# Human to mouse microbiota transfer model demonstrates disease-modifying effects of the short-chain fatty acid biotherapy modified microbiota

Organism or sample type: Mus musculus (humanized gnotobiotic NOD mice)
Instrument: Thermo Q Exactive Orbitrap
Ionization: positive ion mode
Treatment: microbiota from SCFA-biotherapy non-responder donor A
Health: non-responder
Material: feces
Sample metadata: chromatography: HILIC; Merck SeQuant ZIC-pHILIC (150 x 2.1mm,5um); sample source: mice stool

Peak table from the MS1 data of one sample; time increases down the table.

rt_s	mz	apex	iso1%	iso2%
315	394.197	1.2e6	-	-
315	332.150	1.1e6	-	-
315	409.198	1.0e6	-	-
315	417.168	1.0e6	-	-
316	377.171	3.6e6	-	-
316	334.129	2.7e6	-	-
316	381.118	2.2e6	-	-
316	321.145	2.2e6	-	-
316	380.171	2.2e6	-	-
316	353.172	2.1e6	-	-
316	209.118	2.1e6	-	-
316	361.140	1.9e6	-	-
316	283.129	1.8e6	-	-
316	250.108	1.7e6	-	-
316	422.183	1.7e6	-	-
316	367.151	1.6e6	-	-
316	406.150	1.6e6	-	-
316	379.103	1.6e6	-	-
316	224.129	1.4e6	-	-
316	405.168	1.4e6	-	-
316	443.220	1.2e6	-	-
316	391.154	1.2e6	-	-
316	225.149	1.1e6	-	-
316	272.150	1.1e6	-	-
316	346.149	1.1e6	-	-
316	331.130	1.0e6	-	-
317	350.123	3.4e6	-	-
317	336.144	3.0e6	-	-
317	432.166	2.6e6	-	-
317	339.155	2.4e6	-	-
317	320.113	2.3e6	-	-
317	327.156	2.2e6	-	-
317	243.134	2.0e6	-	-
317	346.129	1.7e6	-	-
317	448.220	1.4e6	-	-
317	274.108	1.3e6	-	-
317	309.158	1.3e6	-	-
317	304.213	1.2e6	-	-
317	398.182	1.1e6	-	-
317	404.134	1.0e6	-	-
